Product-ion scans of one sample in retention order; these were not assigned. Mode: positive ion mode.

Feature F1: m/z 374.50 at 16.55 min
[85.0287, 15]; [119.0493, 100]; [129.0552, 16]; [149.0232, 71]; [220.1665, 16]; [237.1117, 76]
[238.1194, 17]; [241.1805, 15]; [266.9980, 15]; [339.2293, 17]; [341.1783, 17]; [351.1912, 31]
[353.2176, 26]; [355.0676, 25]; [355.2238, 32]; [357.1514, 15]; [357.2706, 19]; [360.3483, 36]
[362.2359, 17]; [363.1586, 16]; [365.1712, 33]; [365.2801, 51]; [366.1891, 22]; [367.1775, 28]
[369.2067, 18]; [371.2262, 16]; [371.3029, 24]; [372.3069, 30]

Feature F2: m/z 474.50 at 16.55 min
[86.0965, 6]; [104.1079, 25]; [125.0008, 5]; [135.1176, 14]; [147.0668, 8]; [184.0737, 100]
[185.0763, 8]; [195.1388, 15]; [295.1065, 5]; [299.2605, 5]; [337.2738, 26]; [338.2799, 5]
[341.0186, 17]; [342.0215, 7]; [343.0122, 5]; [429.0891, 7]; [445.1238, 10]; [446.1227, 5]
[447.1227, 5]; [449.2866, 11]; [453.1665, 6]; [462.1762, 6]; [464.3156, 22]; [465.3213, 10]
[466.3207, 5]; [467.3337, 6]; [471.2695, 6]; [472.2514, 5]

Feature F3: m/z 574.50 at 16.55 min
[162.9548, 8]; [184.0726, 11]; [464.2782, 3]; [499.2179, 34]; [500.2234, 11]; [501.2209, 4]
[520.3307, 4]; [523.2289, 3]; [551.3087, 2]; [555.1818, 27]; [555.2869, 2]; [556.1879, 8]
[557.1789, 3]; [557.2762, 3]; [558.2919, 100]; [559.1984, 4]; [559.3012, 36]; [560.1873, 2]
[560.2944, 21]; [561.2896, 8]; [562.3193, 4]; [563.1526, 2]; [564.2465, 3]; [566.3164, 3]
[568.3329, 12]; [569.3491, 3]; [570.3456, 2]; [571.3234, 2]

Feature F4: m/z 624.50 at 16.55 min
[355.0685, 1]; [498.1447, 1]; [555.1656, 1]; [557.1614, 8]; [558.1671, 4]; [559.1650, 1]
[610.1800, 2]; [611.1827, 2]; [612.1799, 1]; [614.1815, 10]; [615.1841, 5]; [616.1733, 100]
[617.1793, 69]; [618.1808, 20]; [619.1801, 4]

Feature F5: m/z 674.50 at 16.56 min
[282.2808, 1]; [300.2914, 2]; [537.1177, 2]; [557.1638, 2]; [610.1445, 9]; [611.1458, 4]
[614.1810, 5]; [615.1877, 3]; [616.1774, 100]; [617.1826, 59]; [618.1841, 14]; [619.1898, 1]
[638.1572, 6]; [639.1620, 2]; [652.1342, 3]; [653.1423, 1]; [654.1339, 26]; [655.1378, 10]
[656.1544, 2]; [661.1763, 2]; [662.1732, 1]; [672.1466, 6]; [674.5060, 3]

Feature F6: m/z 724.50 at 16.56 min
[184.0728, 11]; [537.1145, 5]; [558.2968, 6]; [610.1394, 7]; [611.1440, 35]; [612.1404, 12]
[614.1786, 6]; [616.1755, 43]; [617.1766, 18]; [618.1750, 6]; [648.1013, 8]; [654.1267, 25]
[655.1345, 100]; [656.1350, 44]; [657.1359, 13]; [672.1464, 7]; [673.1408, 25]; [674.1573, 9]
[676.1086, 11]; [692.0884, 9]; [693.0903, 6]; [700.1328, 9]; [701.1432, 60]; [702.1385, 31]
[703.1362, 6]; [703.5682, 10]; [705.4163, 7]; [722.1118, 6]

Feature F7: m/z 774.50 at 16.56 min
[282.2793, 13]; [395.1266, 11]; [520.2806, 15]; [542.3691, 10]; [558.2967, 18]; [616.1812, 100]
[617.1760, 72]; [618.1757, 11]; [750.0482, 10]; [751.4620, 20]; [752.5157, 16]; [754.4192, 15]
[756.1006, 11]; [756.5531, 13]; [758.2209, 23]; [759.2260, 23]; [760.0881, 15]; [760.1901, 12]
[760.4249, 10]; [761.2193, 11]; [761.3971, 11]; [763.4291, 11]; [767.3061, 15]; [767.5295, 12]
[768.3220, 11]; [769.4194, 31]; [770.5177, 13]; [771.5712, 12]

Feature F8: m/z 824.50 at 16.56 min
[483.2216, 9]; [542.3165, 10]; [558.2957, 33]; [614.1769, 14]; [616.1790, 100]; [617.1755, 50]
[618.1895, 10]; [654.1473, 11]; [766.0186, 27]; [767.0317, 21]; [768.0221, 12]; [776.0485, 12]
[801.4697, 11]; [804.3492, 15]; [805.3508, 11]; [805.5562, 11]; [806.5582, 13]; [809.4942, 10]
[810.3592, 10]; [812.2620, 11]; [814.3257, 11]; [816.5141, 19]; [817.5467, 12]; [818.2307, 11]
[819.3113, 10]; [819.3841, 11]; [820.4961, 10]; [822.5152, 11]

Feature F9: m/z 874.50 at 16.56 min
[499.2285, 5]; [542.3282, 11]; [551.5103, 10]; [558.2910, 40]; [559.3088, 9]; [577.5129, 13]
[578.5175, 10]; [579.5308, 11]; [603.5339, 9]; [614.1886, 8]; [616.1719, 100]; [617.1768, 40]
[618.1821, 14]; [660.4261, 5]; [750.0336, 11]; [850.7945, 5]; [852.7969, 5]; [857.7440, 5]
[858.3810, 5]; [859.2833, 5]; [859.4489, 5]; [861.4857, 6]; [864.8054, 7]; [870.4764, 5]
[871.5610, 5]; [872.1631, 5]; [872.2225, 6]; [872.5342, 5]

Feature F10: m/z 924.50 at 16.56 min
[520.2813, 4]; [558.2917, 11]; [559.3041, 4]; [614.1838, 8]; [615.1984, 5]; [616.1745, 100]
[617.1771, 52]; [618.1752, 13]; [619.1731, 3]; [654.1183, 4]; [655.1266, 4]; [766.0214, 4]
[901.4793, 6]; [902.5911, 3]; [902.8951, 3]; [903.4418, 4]; [904.4406, 7]; [908.4503, 4]
[912.6616, 4]; [913.4521, 6]; [914.4403, 4]; [915.4639, 26]; [916.4672, 14]; [917.4796, 5]
[919.4617, 9]; [920.2733, 4]; [920.4330, 3]; [922.3430, 3]

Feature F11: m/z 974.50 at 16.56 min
[542.3240, 6]; [543.3181, 4]; [558.2960, 16]; [559.3026, 6]; [614.1772, 7]; [616.1785, 100]
[617.1789, 51]; [618.1871, 10]; [654.1325, 15]; [900.1849, 6]; [915.4536, 10]; [951.5790, 5]
[953.4255, 5]; [954.3883, 6]; [956.3638, 6]; [957.3508, 10]; [958.3389, 6]; [961.8627, 5]
[962.3342, 5]; [964.3347, 10]; [966.3619, 8]; [967.3617, 7]; [967.5535, 5]; [968.5125, 5]
[970.3848, 11]; [971.3831, 5]; [972.4496, 7]; [974.4938, 6]

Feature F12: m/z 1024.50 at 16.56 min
[499.2215, 10]; [520.2859, 13]; [520.3364, 9]; [558.2985, 60]; [559.2963, 22]; [614.1699, 16]
[616.1751, 100]; [617.1806, 45]; [618.1754, 17]; [654.1376, 12]; [750.0306, 9]; [1001.4898, 12]
[1006.4239, 10]; [1006.5198, 10]; [1008.4279, 10]; [1009.4229, 9]; [1009.5517, 9]; [1010.5184, 9]
[1010.6755, 9]; [1013.6004, 11]; [1015.3481, 11]; [1015.5057, 9]; [1016.5364, 11]; [1018.4879, 18]
[1018.7426, 10]; [1019.5905, 20]; [1020.6490, 9]; [1021.5109, 11]

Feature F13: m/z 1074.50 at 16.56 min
[416.2101, 10]; [520.2769, 10]; [558.2977, 22]; [559.3010, 17]; [614.1931, 8]; [616.1763, 100]
[617.1807, 62]; [618.1725, 16]; [654.1366, 8]; [1051.3823, 9]; [1051.5168, 8]; [1054.3284, 10]
[1054.4956, 12]; [1056.8871, 8]; [1058.4196, 13]; [1059.5385, 11]; [1060.5233, 7]; [1061.5187, 10]
[1061.6661, 12]; [1062.5083, 10]; [1063.8080, 11]; [1064.4883, 7]; [1065.4769, 29]; [1065.6420, 9]
[1069.3978, 9]; [1069.8237, 8]; [1070.3413, 11]; [1071.4955, 9]

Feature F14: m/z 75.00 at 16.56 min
[50.0138, 3]; [51.0201, 3]; [53.0015, 20]; [53.0392, 8]; [54.0068, 4]; [54.0408, 4]
[55.0538, 9]; [56.0489, 7]; [57.0307, 2]; [57.0541, 3]; [57.0680, 2]; [58.0268, 4]
[58.0634, 4]; [59.0483, 100]; [60.0471, 10]; [60.0820, 7]; [60.0942, 3]; [61.0271, 5]
[61.0369, 7]; [61.0515, 2]; [65.0407, 4]; [67.0526, 3]; [69.0433, 24]; [70.0636, 7]
[72.0457, 7]; [72.0780, 4]; [73.0631, 3]

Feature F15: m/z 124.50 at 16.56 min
[53.0400, 6]; [58.0338, 4]; [58.0636, 53]; [59.0486, 29]; [59.0714, 29]; [65.0365, 24]
[67.0544, 5]; [72.0796, 12]; [73.0636, 18]; [77.0357, 10]; [79.0534, 8]; [80.0487, 5]
[91.0537, 11]; [93.0312, 5]; [93.0538, 12]; [103.0467, 7]; [106.0619, 5]; [107.0694, 15]
[108.0776, 7]; [109.0112, 11]; [110.0607, 4]; [115.0538, 5]; [117.0670, 5]; [118.0846, 100]
[119.0879, 12]; [120.0787, 9]; [121.0273, 13]; [122.0947, 15]

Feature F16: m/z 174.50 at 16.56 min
[67.0537, 15]; [73.0641, 27]; [81.0674, 17]; [102.0897, 16]; [105.0679, 27]; [107.0475, 20]
[115.0499, 24]; [120.0766, 25]; [121.0276, 18]; [128.0588, 16]; [133.0615, 37]; [135.0422, 50]
[135.1092, 22]; [141.0702, 24]; [149.0238, 53]; [149.1183, 18]; [151.1128, 15]; [153.0812, 15]
[157.0741, 19]; [158.1530, 100]; [159.1538, 17]; [161.0976, 18]; [163.0385, 31]; [163.1281, 18]
[164.0443, 23]; [166.0824, 15]; [170.0948, 37]; [172.1051, 16]

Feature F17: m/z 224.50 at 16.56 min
[55.0535, 19]; [73.0643, 18]; [91.0533, 31]; [93.0691, 41]; [95.0848, 20]; [117.0679, 20]
[119.0491, 47]; [119.0831, 17]; [121.0277, 24]; [129.0701, 17]; [131.0919, 17]; [141.0007, 17]
[145.0917, 18]; [149.0244, 95]; [155.0752, 18]; [159.0673, 31]; [165.0561, 24]; [173.0905, 21]
[177.0558, 21]; [195.1222, 17]; [205.1602, 100]; [206.1680, 22]; [207.1609, 27]; [208.1843, 17]
[211.1725, 29]; [214.2556, 17]; [220.1804, 38]; [222.1146, 30]

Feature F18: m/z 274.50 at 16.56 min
[55.0553, 2]; [56.0509, 2]; [57.0700, 5]; [67.0540, 2]; [71.0855, 2]; [81.0698, 2]
[83.0860, 2]; [95.0866, 3]; [112.8971, 2]; [121.0297, 4]; [121.1023, 2]; [149.0244, 100]
[150.0274, 16]; [158.1912, 5]; [201.0483, 3]; [205.0856, 5]; [241.1850, 2]; [251.1989, 2]
[252.2707, 11]; [253.2643, 3]; [255.1748, 3]; [256.2994, 9]; [264.2729, 10]; [267.1911, 2]
[270.3177, 74]; [271.2156, 3]; [271.3215, 20]; [272.3236, 3]

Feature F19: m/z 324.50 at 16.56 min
[67.0544, 5]; [81.0700, 5]; [95.0851, 5]; [112.8942, 7]; [252.2673, 10]; [264.2683, 8]
[277.2162, 5]; [280.2285, 5]; [281.2474, 7]; [282.2797, 100]; [283.2855, 40]; [284.1826, 5]
[285.2048, 6]; [293.2136, 7]; [295.2300, 8]; [300.2860, 7]; [301.1381, 5]; [301.2912, 5]
[304.2981, 6]; [309.2149, 7]; [311.2076, 5]; [312.3264, 8]; [314.3415, 8]; [316.2825, 5]
[317.1148, 7]; [319.2898, 4]; [321.2895, 5]; [322.2726, 8]

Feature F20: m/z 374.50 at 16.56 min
[119.0476, 84]; [129.0534, 13]; [149.0209, 62]; [167.0336, 12]; [173.1403, 13]; [237.1119, 100]
[257.0667, 15]; [259.2126, 21]; [337.2748, 12]; [341.2164, 13]; [351.1918, 20]; [352.3024, 12]
[353.2135, 25]; [355.0702, 17]; [355.2317, 13]; [357.2638, 13]; [359.1709, 16]; [360.3480, 34]
[362.2354, 14]; [363.1672, 13]; [365.1645, 26]; [365.2852, 30]; [367.2257, 12]; [368.2855, 13]
[369.1625, 13]; [370.2956, 24]; [371.2885, 17]; [372.3130, 18]

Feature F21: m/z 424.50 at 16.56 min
[112.8946, 41]; [119.0846, 45]; [149.0180, 36]; [185.1125, 39]; [207.0307, 49]; [269.1442, 34]
[283.2294, 57]; [348.2803, 39]; [369.2262, 36]; [393.2930, 35]; [402.2377, 39]; [403.2572, 59]
[405.1906, 48]; [407.2278, 64]; [408.2779, 41]; [409.1936, 39]; [409.2489, 41]; [409.3336, 46]
[411.3028, 61]; [412.2174, 38]; [413.2065, 43]; [415.1456, 100]; [416.2132, 34]; [416.3239, 83]
[417.1499, 48]; [418.2483, 55]; [421.1995, 48]; [422.1795, 35]

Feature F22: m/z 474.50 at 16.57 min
[104.1071, 22]; [135.1178, 21]; [147.0678, 6]; [177.1236, 8]; [184.0745, 100]; [185.0784, 8]
[195.1385, 27]; [255.1601, 7]; [336.6841, 6]; [337.2755, 32]; [338.2789, 8]; [341.0211, 21]
[342.0260, 6]; [369.1233, 7]; [429.0890, 16]; [431.2886, 6]; [445.1237, 18]; [446.1276, 6]
[449.2884, 17]; [450.3000, 7]; [453.1811, 7]; [457.2784, 10]; [462.1612, 9]; [464.3099, 30]
[465.3248, 10]; [466.3187, 10]; [471.2689, 13]; [472.2853, 6]

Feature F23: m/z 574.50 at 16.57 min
[162.9548, 6]; [184.0733, 14]; [313.2770, 3]; [409.3059, 3]; [464.2778, 4]; [465.2846, 2]
[499.2206, 25]; [500.2317, 8]; [501.2283, 3]; [520.3423, 6]; [521.2458, 4]; [523.2231, 5]
[550.6257, 2]; [551.2787, 3]; [554.3206, 2]; [555.1853, 30]; [555.3044, 3]; [556.1855, 8]
[557.1866, 3]; [558.2946, 100]; [559.1950, 5]; [559.2986, 36]; [560.2948, 18]; [561.2946, 5]
[566.3220, 5]; [568.1548, 3]; [568.3367, 18]; [569.3418, 7]

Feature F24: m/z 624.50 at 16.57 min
[355.0717, 1]; [555.1615, 1]; [557.1627, 9]; [558.1661, 6]; [559.1674, 2]; [610.1835, 2]
[611.1837, 2]; [612.1812, 1]; [614.1821, 11]; [615.1874, 5]; [616.1751, 100]; [617.1799, 70]
[618.1845, 15]; [619.1808, 3]

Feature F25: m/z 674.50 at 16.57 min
[282.2797, 1]; [300.2897, 2]; [537.1183, 2]; [557.1669, 3]; [558.1720, 1]; [610.1479, 8]
[611.1458, 4]; [614.1868, 7]; [615.1896, 4]; [616.1801, 100]; [617.1852, 78]; [617.2806, 1]
[618.1862, 11]; [619.1848, 2]; [638.1602, 6]; [639.1696, 3]; [652.1332, 3]; [653.1406, 1]
[654.1348, 27]; [655.1390, 9]; [656.1577, 2]; [661.1687, 3]; [672.1453, 7]; [674.5100, 4]

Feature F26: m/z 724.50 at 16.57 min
[184.0729, 11]; [538.1206, 6]; [558.2916, 7]; [610.1445, 12]; [611.1474, 31]; [612.1511, 12]
[613.1499, 6]; [616.1782, 41]; [617.1829, 17]; [618.1902, 6]; [648.1000, 9]; [654.1339, 20]
[655.1407, 100]; [656.1380, 52]; [657.1400, 14]; [672.1436, 7]; [673.1472, 19]; [674.1465, 15]
[676.1082, 9]; [692.0876, 12]; [693.0977, 7]; [700.1392, 10]; [701.1459, 54]; [702.1396, 28]
[703.1469, 9]; [703.5735, 12]; [705.4295, 6]; [722.1262, 15]

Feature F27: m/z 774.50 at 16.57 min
[558.2991, 22]; [614.1832, 12]; [616.1757, 100]; [617.1746, 56]; [618.1752, 16]; [750.0392, 10]
[750.4801, 12]; [751.2432, 10]; [751.4630, 11]; [752.1381, 9]; [754.5043, 9]; [756.5532, 10]
[757.3569, 16]; [757.5585, 9]; [758.2192, 19]; [758.4412, 8]; [759.2385, 15]; [760.2039, 10]
[761.4865, 12]; [762.2242, 10]; [762.3820, 9]; [763.3923, 11]; [766.0085, 9]; [768.6610, 10]
[769.3090, 11]; [769.4045, 8]; [769.7338, 10]; [772.4294, 12]

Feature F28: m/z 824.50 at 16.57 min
[300.2910, 13]; [520.2821, 10]; [521.2620, 11]; [542.3218, 14]; [558.2913, 23]; [616.1690, 100]
[617.1845, 31]; [654.1450, 17]; [692.0909, 11]; [750.0389, 12]; [766.0104, 28]; [767.0322, 19]
[768.0270, 22]; [776.0585, 18]; [777.0643, 22]; [802.4303, 10]; [805.4034, 12]; [806.5703, 17]
[807.5401, 14]; [809.2487, 11]; [813.5546, 11]; [814.5596, 10]; [815.4996, 16]; [816.4554, 12]
[816.5673, 19]; [819.4025, 11]; [819.5728, 12]; [820.4031, 12]

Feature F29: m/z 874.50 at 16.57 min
[520.2881, 8]; [542.3179, 13]; [551.5001, 26]; [558.2950, 48]; [559.3010, 11]; [560.3055, 10]
[575.5003, 8]; [577.5164, 62]; [578.5253, 30]; [579.5294, 25]; [580.5413, 9]; [591.5408, 11]
[603.5292, 28]; [604.5424, 9]; [606.5450, 8]; [614.2017, 10]; [615.1814, 10]; [616.1777, 100]
[617.1782, 43]; [618.1832, 13]; [750.0568, 12]; [768.0381, 10]; [852.2944, 9]; [857.5264, 10]
[858.5358, 10]; [860.5688, 14]; [862.2214, 10]; [865.4220, 9]

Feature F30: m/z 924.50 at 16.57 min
[520.2813, 5]; [558.3002, 16]; [559.3013, 4]; [614.1771, 5]; [615.1884, 4]; [616.1786, 100]
[617.1865, 50]; [618.1911, 11]; [654.1346, 4]; [750.0382, 4]; [754.3396, 3]; [767.0402, 4]
[901.4648, 3]; [905.4244, 3]; [905.4618, 4]; [913.5438, 4]; [913.9540, 4]; [914.4897, 5]
[915.4589, 23]; [915.9404, 4]; [916.4658, 14]; [917.4528, 5]; [918.3220, 4]; [918.4973, 4]
[919.4760, 5]; [920.2896, 5]; [921.5292, 4]; [922.5222, 5]

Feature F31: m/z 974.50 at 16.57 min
[520.2830, 7]; [542.3239, 7]; [558.2952, 10]; [614.1856, 6]; [616.1813, 100]; [617.1788, 43]
[618.1889, 8]; [654.1312, 18]; [702.3441, 6]; [766.0294, 7]; [915.4758, 6]; [916.4843, 6]
[951.4464, 6]; [952.3610, 7]; [953.3945, 5]; [954.3938, 8]; [955.8633, 5]; [956.3508, 9]
[957.3677, 7]; [962.3781, 9]; [964.1852, 6]; [964.3566, 25]; [965.3550, 20]; [966.3668, 6]
[968.3808, 5]; [970.5715, 5]; [972.3805, 9]; [972.4553, 5]

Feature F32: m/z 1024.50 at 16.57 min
[416.2159, 9]; [542.3291, 18]; [558.2950, 66]; [559.2935, 17]; [616.1729, 100]; [617.1811, 40]
[618.1942, 18]; [654.1394, 12]; [1001.4924, 14]; [1002.3084, 26]; [1003.9484, 12]; [1005.4247, 11]
[1006.2639, 11]; [1006.3864, 9]; [1008.5469, 9]; [1009.5867, 15]; [1011.4330, 11]; [1012.3904, 17]
[1013.5588, 14]; [1014.3107, 10]; [1014.4311, 12]; [1016.2669, 10]; [1017.4213, 9]; [1018.4538, 11]
[1019.3604, 22]; [1021.3827, 10]; [1021.4725, 15]; [1021.5698, 10]

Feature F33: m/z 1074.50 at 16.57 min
[542.3196, 6]; [558.2913, 29]; [582.2969, 7]; [614.1688, 7]; [615.1972, 8]; [616.1720, 100]
[617.1811, 47]; [618.1721, 9]; [654.1469, 6]; [766.0175, 8]; [1050.7637, 6]; [1051.3933, 7]
[1053.6179, 11]; [1055.0988, 6]; [1055.2363, 6]; [1057.3456, 8]; [1057.6150, 9]; [1058.3781, 8]
[1060.5145, 6]; [1062.4584, 8]; [1062.5341, 12]; [1064.4572, 15]; [1064.5067, 7]; [1064.8909, 8]
[1065.4387, 14]; [1066.4830, 9]; [1068.6938, 7]; [1069.3976, 10]

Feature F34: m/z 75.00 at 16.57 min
[50.0137, 2]; [51.0220, 6]; [53.0022, 13]; [53.0393, 3]; [56.0501, 4]; [57.0573, 3]
[58.0665, 10]; [58.8657, 5]; [59.0501, 100]; [60.0509, 8]; [60.0810, 3]; [61.0391, 13]
[63.0242, 3]; [65.0384, 4]; [68.0519, 7]; [69.0460, 25]; [70.0657, 11]; [72.0433, 4]
[72.0812, 5]; [73.0623, 4]

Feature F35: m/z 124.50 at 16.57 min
[55.0530, 5]; [57.0656, 5]; [58.0640, 56]; [59.0486, 28]; [59.0715, 17]; [65.0383, 26]
[67.0524, 5]; [72.0787, 15]; [73.0633, 28]; [74.0659, 6]; [77.0374, 12]; [79.0530, 7]
[80.0495, 7]; [89.0572, 6]; [91.0540, 15]; [93.0578, 10]; [97.0608, 5]; [100.0757, 6]
[107.0698, 8]; [108.0775, 8]; [109.0105, 10]; [109.0742, 9]; [114.0890, 14]; [118.0840, 100]
[119.0580, 5]; [120.0810, 5]; [121.0263, 13]; [122.0939, 13]

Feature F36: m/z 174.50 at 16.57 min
[69.0705, 13]; [73.0651, 18]; [81.0704, 10]; [93.0687, 15]; [102.0926, 17]; [107.0478, 9]
[107.0840, 16]; [115.0538, 11]; [118.0765, 10]; [121.0993, 11]; [128.0652, 10]; [131.0846, 12]
[133.0646, 13]; [135.0439, 36]; [135.1016, 17]; [143.0807, 9]; [149.0238, 56]; [149.1176, 10]
[151.1176, 13]; [152.1461, 14]; [158.1546, 100]; [159.0879, 14]; [159.1581, 11]; [162.1150, 13]
[163.0414, 18]; [163.1233, 11]; [170.0965, 15]; [172.1074, 13]

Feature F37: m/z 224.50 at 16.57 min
[53.0384, 20]; [69.0703, 17]; [77.0394, 18]; [91.0544, 29]; [93.0700, 23]; [95.0863, 15]
[119.0497, 65]; [121.0299, 18]; [121.0652, 24]; [129.0692, 28]; [131.0863, 21]; [141.0003, 26]
[145.1018, 21]; [149.0246, 100]; [159.0684, 33]; [165.0549, 38]; [175.1491, 20]; [177.0546, 27]
[193.1562, 20]; [201.0913, 15]; [203.1464, 19]; [205.1590, 96]; [207.1749, 25]; [208.1408, 33]
[214.2536, 15]; [217.1080, 16]; [219.1757, 37]; [220.1819, 42]

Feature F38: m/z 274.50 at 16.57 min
[57.0685, 4]; [71.0860, 2]; [81.0697, 2]; [95.0837, 3]; [119.0841, 2]; [121.0264, 5]
[131.0870, 3]; [133.0998, 2]; [135.1160, 2]; [149.0223, 100]; [150.0251, 8]; [158.1893, 7]
[161.0945, 2]; [163.1503, 2]; [201.0420, 3]; [205.0833, 7]; [241.1753, 3]; [252.2685, 14]
[253.2640, 3]; [256.2967, 10]; [257.0729, 2]; [257.2991, 4]; [264.2689, 8]; [265.2609, 3]
[267.2053, 2]; [270.3150, 80]; [271.3181, 18]; [272.3237, 2]

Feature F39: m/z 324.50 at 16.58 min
[81.0677, 4]; [109.0999, 4]; [112.8930, 5]; [145.1002, 4]; [197.0626, 4]; [252.2675, 12]
[253.2691, 4]; [264.2690, 9]; [275.2003, 7]; [277.2176, 5]; [279.2223, 6]; [281.2422, 5]
[282.2776, 100]; [283.2335, 4]; [283.2810, 30]; [284.2806, 4]; [285.1922, 5]; [291.1934, 5]
[293.2119, 6]; [295.2224, 5]; [300.2904, 9]; [307.2371, 5]; [309.2664, 4]; [311.2112, 6]
[314.3405, 10]; [317.1078, 3]; [322.2466, 3]; [322.2848, 5]

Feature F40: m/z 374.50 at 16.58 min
[112.8958, 14]; [119.0490, 100]; [149.0234, 59]; [167.0347, 15]; [197.0775, 29]; [237.1095, 74]
[238.1138, 14]; [301.2336, 14]; [341.2384, 16]; [351.1860, 15]; [355.0635, 16]; [355.2133, 24]
[355.2735, 14]; [356.2351, 16]; [359.1823, 15]; [360.3469, 19]; [361.1817, 20]; [362.2376, 21]
[363.2424, 22]; [365.1623, 19]; [365.2823, 35]; [366.2871, 14]; [367.1737, 27]; [369.2704, 17]
[370.2899, 13]; [371.2183, 13]; [371.2850, 17]; [372.3087, 28]

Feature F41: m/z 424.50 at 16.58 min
[112.8937, 27]; [119.0858, 23]; [149.0228, 24]; [295.1051, 21]; [389.2687, 21]; [395.2818, 27]
[401.2180, 27]; [403.1820, 23]; [403.2444, 38]; [404.2933, 20]; [404.3714, 19]; [405.2076, 56]
[409.1502, 20]; [409.2173, 43]; [409.3376, 27]; [410.2268, 35]; [410.3136, 28]; [411.2200, 23]
[411.2888, 24]; [413.2601, 19]; [415.1510, 100]; [416.1454, 27]; [416.3269, 21]; [417.2344, 38]
[419.2041, 24]; [420.2557, 21]; [421.1848, 21]; [421.2897, 24]

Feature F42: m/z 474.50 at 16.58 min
[104.1077, 23]; [124.9998, 7]; [135.1182, 21]; [147.0660, 8]; [184.0738, 100]; [185.0763, 9]
[195.1393, 25]; [255.1627, 8]; [337.2733, 26]; [341.0188, 13]; [342.0178, 8]; [369.1253, 7]
[429.0897, 9]; [430.0862, 8]; [431.0900, 7]; [431.2791, 7]; [445.1223, 24]; [446.1188, 8]
[449.2887, 20]; [453.1792, 13]; [454.1748, 7]; [457.2704, 9]; [462.1628, 7]; [464.3097, 31]
[465.3283, 27]; [466.3199, 19]; [467.3253, 7]; [471.2758, 13]

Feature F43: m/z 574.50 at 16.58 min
[162.9537, 8]; [184.0724, 23]; [300.2910, 4]; [409.3065, 4]; [464.2798, 6]; [499.2207, 32]
[500.2231, 8]; [501.2219, 4]; [520.3302, 9]; [523.2260, 9]; [524.2263, 4]; [551.2867, 3]
[553.2722, 4]; [555.1851, 31]; [555.3170, 4]; [556.1832, 11]; [557.1919, 5]; [558.2956, 100]
[559.3001, 37]; [560.2967, 20]; [561.3088, 8]; [565.2813, 4]; [566.3221, 8]; [567.3266, 4]
[568.1492, 4]; [568.3461, 24]; [569.3488, 6]; [570.3165, 3]

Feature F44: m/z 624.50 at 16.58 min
[355.0696, 1]; [557.1625, 8]; [558.1656, 5]; [559.1675, 1]; [610.1839, 2]; [611.1862, 2]
[612.1815, 1]; [614.1828, 11]; [615.1866, 5]; [616.1751, 100]; [617.1809, 64]; [618.1828, 16]
[619.1774, 4]

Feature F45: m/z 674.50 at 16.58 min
[282.2827, 1]; [300.2904, 2]; [537.1151, 2]; [557.1634, 3]; [558.1618, 1]; [594.1697, 1]
[610.1445, 11]; [611.1450, 4]; [614.1835, 8]; [615.1838, 4]; [616.1768, 100]; [617.1818, 50]
[618.1833, 13]; [619.1779, 2]; [638.1627, 9]; [639.1638, 4]; [640.1711, 1]; [652.1410, 4]
[653.1381, 2]; [654.1329, 32]; [655.1365, 13]; [656.1669, 3]; [657.3416, 1]; [659.3220, 1]
[661.1736, 3]; [662.1769, 2]; [672.1442, 10]; [674.4972, 3]

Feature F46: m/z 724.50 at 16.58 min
[184.0726, 11]; [538.1149, 6]; [558.2944, 6]; [610.1484, 10]; [611.1428, 36]; [612.1437, 17]
[616.1750, 47]; [617.1777, 18]; [618.1765, 7]; [648.1116, 8]; [654.1235, 25]; [655.1368, 100]
[656.1366, 47]; [657.1255, 11]; [673.1453, 24]; [674.1437, 7]; [676.1140, 10]; [692.0899, 10]
[700.1454, 9]; [701.1453, 54]; [702.1388, 27]; [703.1332, 10]; [703.5635, 16]; [704.5813, 5]
[705.4149, 6]; [707.4064, 5]; [709.4194, 5]; [722.1142, 14]

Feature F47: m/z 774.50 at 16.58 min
[282.2755, 7]; [300.2920, 7]; [558.2885, 17]; [614.1799, 10]; [616.1729, 100]; [617.1766, 38]
[618.1789, 9]; [751.0528, 9]; [752.0487, 14]; [752.4291, 9]; [753.4686, 12]; [755.5131, 7]
[757.3541, 10]; [758.2173, 14]; [759.2413, 28]; [759.5641, 7]; [760.0740, 18]; [760.2020, 7]
[761.4037, 7]; [762.4154, 10]; [765.4119, 7]; [767.3015, 11]; [768.4838, 9]; [768.6722, 9]
[770.4896, 7]; [771.3239, 9]; [772.2576, 12]; [772.5410, 14]

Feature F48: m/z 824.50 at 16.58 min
[282.2758, 9]; [520.2774, 9]; [558.2957, 17]; [614.1759, 12]; [616.1722, 100]; [617.1775, 36]
[618.1828, 11]; [654.1344, 11]; [750.0348, 10]; [751.0552, 9]; [752.0659, 8]; [766.0201, 40]
[767.0078, 10]; [768.0234, 13]; [776.0422, 22]; [803.4567, 9]; [806.5524, 19]; [809.2958, 8]
[809.4773, 11]; [811.9913, 14]; [814.5615, 20]; [815.4609, 7]; [816.5023, 13]; [818.2382, 16]
[818.5284, 10]; [820.4084, 9]; [821.2795, 8]; [821.3863, 9]

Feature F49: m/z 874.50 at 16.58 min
[520.2732, 9]; [542.3146, 11]; [552.5062, 8]; [558.2928, 32]; [577.5065, 14]; [579.5270, 13]
[614.1833, 10]; [616.1700, 100]; [617.1755, 37]; [618.1789, 10]; [620.4488, 7]; [654.1290, 13]
[676.3671, 7]; [750.0411, 11]; [766.0156, 8]; [850.7668, 11]; [852.7892, 16]; [854.5033, 8]
[857.4871, 8]; [860.5071, 11]; [863.3855, 10]; [864.7778, 7]; [865.6284, 7]; [865.9747, 7]
[866.6106, 9]; [868.5483, 7]; [870.5604, 8]; [872.4643, 9]

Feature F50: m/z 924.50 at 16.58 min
[558.2933, 11]; [614.1848, 9]; [615.2021, 7]; [616.1777, 100]; [617.1775, 38]; [618.1953, 9]
[654.1335, 4]; [770.2883, 3]; [870.3021, 3]; [901.4534, 4]; [904.2381, 5]; [904.4568, 4]
[905.4272, 3]; [908.2712, 4]; [908.3825, 3]; [909.0400, 4]; [910.5081, 3]; [912.2703, 3]
[913.6358, 3]; [914.3616, 3]; [914.5289, 4]; [915.2004, 3]; [915.4610, 33]; [916.4708, 11]
[917.4732, 9]; [919.4547, 3]; [920.2877, 5]; [922.3388, 3]

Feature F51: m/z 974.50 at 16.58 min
[520.2826, 6]; [542.3201, 8]; [558.2951, 9]; [559.3089, 6]; [610.1483, 8]; [614.1840, 6]
[615.1852, 8]; [616.1753, 100]; [617.1735, 52]; [618.1843, 15]; [654.1299, 23]; [655.1415, 8]
[672.1429, 7]; [823.9482, 6]; [951.4426, 8]; [952.3516, 7]; [953.3857, 6]; [955.3484, 7]
[956.3474, 18]; [957.3578, 8]; [962.1591, 6]; [963.3799, 7]; [964.3595, 25]; [965.3508, 20]
[966.3593, 8]; [966.9088, 7]; [968.3846, 6]; [970.3825, 7]

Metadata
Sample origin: Homo sapiens
Mass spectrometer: TripleTOF 5600+
Clinical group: NASH with hepatocellular carcinoma
Material: serum
Method: SWATH positive mode
Title: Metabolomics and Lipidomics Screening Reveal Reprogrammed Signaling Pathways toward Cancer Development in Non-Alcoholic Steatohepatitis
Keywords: NASH, HCC, Cancer, Metabolomics
